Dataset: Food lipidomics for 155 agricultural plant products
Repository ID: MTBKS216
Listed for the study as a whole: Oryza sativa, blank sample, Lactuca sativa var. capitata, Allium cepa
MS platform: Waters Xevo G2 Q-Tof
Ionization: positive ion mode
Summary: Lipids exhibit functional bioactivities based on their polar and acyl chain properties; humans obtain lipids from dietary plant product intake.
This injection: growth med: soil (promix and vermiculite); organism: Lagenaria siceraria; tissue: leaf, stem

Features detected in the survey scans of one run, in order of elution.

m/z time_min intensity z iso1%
704.6467 8.42 3.2e2 - -
966.8427 8.43 1.1e3 - -
965.8164 8.43 9.1e2 - -
151.1216 8.43 4.8e2 - -
750.6330 8.43 3.2e2 - -
1064.9158 8.44 4.7e2 - -
996.8371 8.44 4.2e2 - -
893.5323 8.45 9.0e2 - -
147.9338 8.45 8.3e2 - -
972.8513 8.45 7.2e2 - -
965.8399 8.45 5.5e2 - -
691.5103 8.45 4.8e2 - -
142.1219 8.45 4.2e2 - -
999.8121 8.45 4.0e2 - -
973.8335 8.45 3.7e2 1 76
808.7256 8.45 3.2e2 - -
860.7653 8.45 9.2e2 1 52
824.7492 8.45 8.8e2 - -
689.4905 8.45 5.9e2 - -
749.6165 8.45 5.8e2 - -
976.8287 8.45 4.4e2 - -
1205.3094 8.45 3.6e2 - -
183.1522 8.45 6.3e2 - -
977.8212 8.45 5.8e2 - -
968.8466 8.45 5.2e2 - -
762.7145 8.45 4.4e2 - -
837.7509 8.45 4.1e2 - -
1040.8847 8.45 4.0e2 - -
693.4426 8.45 3.9e2 - -
111.0928 8.46 1.0e3 - -
966.8336 8.46 7.9e2 - -
1035.8906 8.46 7.8e2 - -
710.4773 8.46 5.9e2 - -
756.5463 8.46 4.9e2 - -
865.8100 8.46 4.0e2 - -
129.1013 8.46 3.8e2 - -
1065.9115 8.46 3.2e2 - -
900.8011 8.46 1.0e3 - -
188.9578 8.46 9.0e2 - -
190.9572 8.46 8.0e2 - -
1204.3330 8.46 6.6e2 - -
864.7961 8.46 5.8e2 - -
575.5031 8.46 3.4e2 - -
537.4393 8.47 1.5e3 - -
889.8044 8.47 6.7e2 - -
1014.8890 8.47 3.2e2 - -
926.8252 8.47 1.1e3 - -
836.7677 8.47 5.2e2 - -
1202.3255 8.47 4.7e2 - -
992.8311 8.47 4.3e2 - -
865.7783 8.47 4.1e2 - -
976.8060 8.47 4.1e2 - -
873.5916 8.47 3.6e2 - -
893.5483 8.48 8.0e2 - -
851.7959 8.48 6.7e2 1 83
852.7890 8.48 6.6e2 - -
763.7063 8.48 4.0e2 - -
171.1390 8.48 3.4e2 - -
199.1703 8.48 3.3e2 - -
950.8138 8.48 1.2e3 - -
128.1078 8.48 1.1e3 - -
1037.8908 8.48 5.9e2 - -
892.5378 8.48 5.3e2 - -
977.8355 8.48 3.9e2 - -
1064.8923 8.48 3.2e2 - -
886.7810 8.49 1.5e3 1 43
978.8556 8.49 7.8e2 - -
114.0925 8.49 5.8e2 - -
863.7949 8.49 5.5e2 - -
919.8035 8.49 4.7e2 - -
811.7521 8.49 1.3e3 1 24
964.8231 8.49 3.9e2 - -
1270.0135 8.49 3.8e2 - -
149.0238 8.50 9.7e2 - -
951.8293 8.50 8.8e2 - -
853.7272 8.50 8.0e2 1 70
171.1527 8.50 4.7e2 - -
837.7850 8.51 7.5e2 - -
301.2156 8.51 4.0e2 - -
714.5102 8.52 8.7e2 - -
964.8601 8.52 8.0e2 - -
918.8034 8.52 6.3e2 - -
1143.3676 8.52 5.7e2 - -
671.4678 8.52 4.9e2 - -
111.0865 8.52 4.5e2 - -
1269.0056 8.52 4.2e2 - -
979.8581 8.52 4.2e2 - -
199.1672 8.52 4.1e2 - -
964.8415 8.53 7.0e2 - -
712.4929 8.53 6.9e2 - -
690.5007 8.53 5.5e2 - -
688.4624 8.54 6.3e2 - -
894.5326 8.54 6.2e2 1 58
990.8653 8.54 5.7e2 1 77
838.7774 8.54 5.6e2 - -
869.7247 8.54 5.0e2 - -
892.7953 8.54 4.3e2 - -
877.7969 8.55 1.4e3 1 34
853.7118 8.55 8.4e2 - -
338.3417 8.55 6.7e2 - -
207.1590 8.55 3.5e2 - -
812.7614 8.55 3.4e2 - -
671.4564 8.55 3.2e2 - -
758.5665 8.56 9.3e2 - -
171.1498 8.56 6.8e2 - -
756.5674 8.56 5.8e2 - -
880.7310 8.56 4.3e2 - -
711.4841 8.56 3.8e2 - -
796.7505 8.56 3.5e2 - -
902.7907 8.57 9.8e2 1 75
945.8407 8.57 4.5e2 - -
888.7972 8.57 4.5e2 - -
879.7485 8.58 7.9e2 - -
687.6555 8.58 7.0e2 - -
690.5114 8.58 6.7e2 - -
852.7794 8.58 4.7e2 - -
990.8981 8.58 4.2e2 - -
1004.8819 8.58 3.8e2 - -
156.1423 8.58 3.2e2 - -
925.8172 8.59 7.3e2 - -
756.5309 8.59 4.7e2 - -
704.6337 8.59 4.6e2 - -
880.7763 8.59 3.5e2 - -
1050.9278 8.59 3.4e2 - -
835.7337 8.60 8.7e2 - -
728.6935 8.60 4.2e2 - -
693.4569 8.60 4.0e2 - -
992.8542 8.60 3.7e2 - -
834.7116 8.62 1.5e3 - -
190.9600 8.62 8.5e2 - -
188.9548 8.62 6.9e2 - -
811.7776 8.62 5.5e2 - -
792.5546 8.62 5.3e2 - -
780.5620 8.62 4.9e2 - -
906.7591 8.62 4.8e2 - -
835.7154 8.63 1.5e3 - -
837.7679 8.63 1.0e3 - -
792.5763 8.63 5.3e2 - -
766.6538 8.63 3.9e2 - -
704.6185 8.63 3.8e2 - -
971.8444 8.64 5.6e2 - -
114.0867 8.64 5.4e2 - -
756.5467 8.64 4.1e2 - -
837.7785 8.65 8.3e2 - -
1036.8862 8.65 7.7e2 - -
691.6198 8.65 6.6e2 - -
930.8375 8.65 5.2e2 - -
170.1552 8.65 4.9e2 - -
392.2851 8.65 4.8e2 - -
974.8503 8.65 4.5e2 - -
994.8379 8.66 6.9e2 - -
673.5921 8.66 5.4e2 - -
129.1025 8.66 4.1e2 - -
450.3550 8.66 3.7e2 - -
880.7547 8.66 3.4e2 - -
893.5058 8.66 3.2e2 - -
995.8520 8.67 1.1e3 - -
996.8407 8.67 4.2e2 - -
877.7951 8.67 9.6e2 - -
970.8412 8.67 7.3e2 - -
658.6550 8.67 5.6e2 - -
995.8896 8.67 4.9e2 - -
929.8658 8.67 3.9e2 - -
905.7593 8.68 1.2e3 - -
988.8502 8.68 7.5e2 - -
1017.8912 8.68 5.5e2 - -
956.8574 8.68 5.0e2 - -
750.7283 8.68 3.2e2 - -
970.8095 8.69 3.4e2 - -
1016.9010 8.70 5.7e2 - -
780.5701 8.70 5.6e2 - -
705.6368 8.70 5.0e2 - -
427.3721 8.70 4.9e2 - -
893.5393 8.71 1.0e3 - -
199.1703 8.71 5.2e2 - -
128.1050 8.71 4.8e2 - -
1030.9019 8.71 4.0e2 - -
689.4889 8.71 3.9e2 - -
1031.8887 8.71 3.7e2 - -
190.9566 8.72 7.2e2 - -
142.1221 8.72 5.8e2 - -
693.4505 8.72 5.3e2 - -
758.5570 8.72 5.0e2 - -
710.4908 8.72 4.6e2 - -
792.5597 8.72 4.2e2 - -
912.5736 8.72 3.4e2 - -
894.5687 8.72 3.1e2 - -
688.5013 8.73 1.1e3 - -
1016.8649 8.73 5.0e2 - -
822.7740 8.73 3.5e2 - -
908.5177 8.73 3.4e2 - -
537.4460 8.74 9.3e2 - -
970.8684 8.74 5.0e2 - -
904.8440 8.74 3.4e2 - -
114.0890 8.74 6.5e2 - -
968.8734 8.74 6.0e2 - -
715.5117 8.74 5.8e2 - -
851.8016 8.74 4.7e2 - -
954.8445 8.74 3.8e2 - -
710.6852 8.74 3.6e2 - -
968.8560 8.75 1.1e3 1 29
279.1630 8.75 7.4e2 - -
695.4670 8.75 6.7e2 - -
183.1491 8.75 6.2e2 - -
111.0918 8.75 1.1e3 - -
689.5018 8.75 6.5e2 - -
706.6447 8.75 6.3e2 - -
716.5241 8.75 4.3e2 - -
943.8784 8.75 3.5e2 - -
690.5069 8.76 1.0e3 - -
128.1076 8.76 9.2e2 - -
838.7772 8.76 7.1e2 - -
706.6659 8.76 4.1e2 - -
745.6616 8.76 4.0e2 - -
156.1415 8.76 3.5e2 - -
338.3452 8.76 3.4e2 - -
950.8277 8.76 8.6e2 - -
114.0924 8.76 7.3e2 - -
147.9362 8.76 5.0e2 - -
863.7987 8.77 8.3e2 - -
171.1499 8.77 7.2e2 - -
894.5455 8.77 6.6e2 - -
139.1239 8.77 5.2e2 - -
888.8086 8.77 4.8e2 - -
920.8683 8.77 3.3e2 - -
951.8440 8.77 7.7e2 - -
992.8587 8.77 7.6e2 - -
865.8034 8.77 7.4e2 - -
950.8428 8.77 6.3e2 - -
929.8467 8.77 6.1e2 - -
954.8585 8.78 8.4e2 - -
1021.8564 8.78 5.6e2 - -
780.5368 8.78 4.4e2 - -
171.1336 8.78 4.0e2 - -
149.0280 8.78 3.9e2 - -
998.9733 8.78 3.2e2 - -
993.8682 8.78 1.2e3 - -
966.8359 8.78 6.4e2 - -
710.4710 8.78 4.5e2 - -
690.6045 8.78 4.2e2 - -
969.8792 8.78 4.1e2 - -
782.5717 8.78 3.9e2 - -
940.8389 8.78 3.4e2 - -
889.8154 8.78 3.2e2 - -
866.8119 8.79 1.2e3 - -
756.5585 8.79 8.9e2 - -
851.7847 8.79 7.4e2 - -
1007.8454 8.79 4.7e2 - -
716.5122 8.79 4.1e2 - -
903.8048 8.79 3.3e2 - -
1020.8814 8.79 1.1e3 - -
901.8292 8.79 6.9e2 - -
796.7383 8.79 3.8e2 - -
671.4687 8.79 3.1e2 - -
188.9578 8.79 1.0e3 - -
689.4893 8.79 5.6e2 - -
980.8564 8.79 5.1e2 - -
167.0363 8.79 4.1e2 - -
1005.8314 8.80 1.0e3 - -
1006.8482 8.80 1.0e3 - -
714.4813 8.80 6.7e2 - -
867.8073 8.80 6.5e2 - -
732.6688 8.80 6.4e2 - -
967.8698 8.80 6.0e2 - -
747.6845 8.80 4.0e2 - -
1276.3688 8.80 3.8e2 1 117
891.7969 8.80 3.2e2 - -
994.8738 8.80 1.3e3 - -
712.4957 8.80 8.5e2 - -
995.8986 8.80 6.1e2 - -
894.8075 8.80 4.0e2 - -
838.7703 8.80 3.4e2 - -
410.3842 8.81 1.1e3 - -
717.4479 8.81 7.1e2 - -
129.1021 8.81 6.9e2 - -
155.1177 8.81 6.4e2 - -
1278.3136 8.81 5.0e2 - -
1008.8511 8.81 4.1e2 - -
149.9334 8.82 1.0e3 - -
826.7792 8.82 6.7e2 - -
1278.3647 8.82 6.4e2 - -
863.7852 8.82 4.7e2 - -
995.8723 8.82 1.0e3 - -
894.8390 8.82 4.4e2 - -
704.6241 8.83 1.4e3 - -
1005.8663 8.83 6.3e2 - -
673.5882 8.83 5.2e2 - -
151.1252 8.83 5.1e2 - -
713.5137 8.83 5.0e2 - -
142.1258 8.83 4.6e2 - -
822.7690 8.83 4.3e2 - -
969.8592 8.83 3.7e2 - -
696.4617 8.83 3.7e2 - -
1063.9171 8.83 8.0e2 - -
782.5678 8.83 4.8e2 - -
1279.3484 8.83 4.7e2 - -
778.5434 8.83 4.1e2 - -
170.1545 8.83 3.8e2 - -
207.1615 8.83 3.6e2 - -
535.4313 8.83 3.3e2 - -
690.5013 8.83 8.0e2 - -
1007.8769 8.83 7.0e2 - -
864.7997 8.83 3.2e2 - -
207.1581 8.84 5.0e2 - -
700.6715 8.84 4.1e2 - -
865.7598 8.84 3.9e2 - -
704.6477 8.84 7.7e2 - -
732.6609 8.84 6.1e2 - -
756.5641 8.84 6.0e2 - -
716.5414 8.84 4.3e2 - -
838.7996 8.84 3.6e2 - -
537.4491 8.85 9.5e2 1 23
171.1489 8.85 5.5e2 - -
714.5178 8.85 5.4e2 - -
894.5623 8.85 4.7e2 - -
993.8690 8.85 4.1e2 - -
1080.9111 8.85 3.5e2 - -
891.8193 8.85 6.2e2 - -
1007.8379 8.85 5.8e2 - -
838.7722 8.85 5.5e2 - -
125.1090 8.85 5.1e2 - -
955.8553 8.85 3.6e2 - -
872.5682 8.86 1.2e3 1 40
395.3682 8.86 7.2e2 - -
878.8219 8.86 6.7e2 - -
137.1095 8.86 4.7e2 - -
149.0236 8.86 1.1e3 - -
1005.8332 8.86 8.8e2 - -
908.5152 8.86 5.3e2 - -
156.1366 8.86 4.7e2 - -
967.8376 8.87 7.5e2 - -
692.6103 8.87 4.1e2 - -
713.4867 8.87 4.1e2 - -
867.8421 8.87 3.6e2 - -
596.6325 8.87 9.1e2 - -
128.1056 8.87 8.3e2 - -
704.6336 8.87 8.0e2 - -
1023.9262 8.87 7.1e2 - -
718.6510 8.87 6.1e2 - -
742.6996 8.87 3.6e2 - -
780.5532 8.87 3.2e2 - -
969.8974 8.87 3.2e2 - -
824.7789 8.87 1.0e3 - -
873.6039 8.87 3.7e2 - -
688.4950 8.88 1.3e3 - -
1064.9236 8.88 8.7e2 - -
597.6433 8.88 4.9e2 - -
1216.3914 8.88 4.8e2 - -
716.5049 8.88 4.4e2 - -
691.6270 8.88 1.1e3 - -
891.8442 8.88 5.3e2 - -
920.8835 8.88 4.0e2 - -
142.1218 8.88 3.8e2 - -
700.6612 8.89 1.3e3 - -
183.1491 8.89 9.8e2 - -
125.1068 8.89 5.4e2 - -
579.6129 8.89 5.2e2 - -
279.1575 8.89 3.5e2 - -
893.5358 8.90 1.5e3 - -
692.6420 8.90 5.9e2 - -
1219.3767 8.90 4.6e2 - -
766.6761 8.90 4.0e2 - -
839.8113 8.90 3.9e2 - -
171.1534 8.90 3.7e2 - -
155.1138 8.90 3.6e2 - -
882.7903 8.90 3.6e2 - -
888.7864 8.90 3.4e2 - -
732.6549 8.90 3.3e2 - -
894.8211 8.90 3.2e2 - -
151.1247 8.90 5.2e2 - -
804.7724 8.90 4.8e2 - -
689.4882 8.90 4.4e2 - -
207.1557 8.90 4.1e2 - -
892.8241 8.91 1.1e3 - -
596.6249 8.91 8.3e2 - -
257.2467 8.91 8.2e2 - -
978.8520 8.91 7.9e2 1 63
427.3698 8.91 7.3e2 - -
156.1395 8.91 4.4e2 - -
545.5069 8.91 1.5e3 1 40
872.5760 8.91 1.2e3 - -
714.5113 8.91 8.3e2 - -
838.8093 8.91 5.6e2 - -
795.7131 8.91 5.0e2 - -
831.7593 8.91 4.2e2 - -
824.7495 8.91 3.5e2 - -
796.7269 8.91 3.4e2 - -
838.7751 8.92 9.7e2 - -
879.7976 8.92 5.0e2 - -
796.6894 8.92 3.7e2 - -
545.5161 8.92 1.0e3 - -
891.8130 8.92 6.3e2 - -
712.4830 8.92 5.7e2 - -
1218.3975 8.92 4.1e2 - -
1065.9289 8.92 4.1e2 - -
716.5131 8.92 3.3e2 - -
832.7910 8.93 9.9e2 1 53
998.9599 8.93 8.3e2 - -
392.2867 8.93 6.1e2 - -
562.5398 8.93 4.6e2 - -
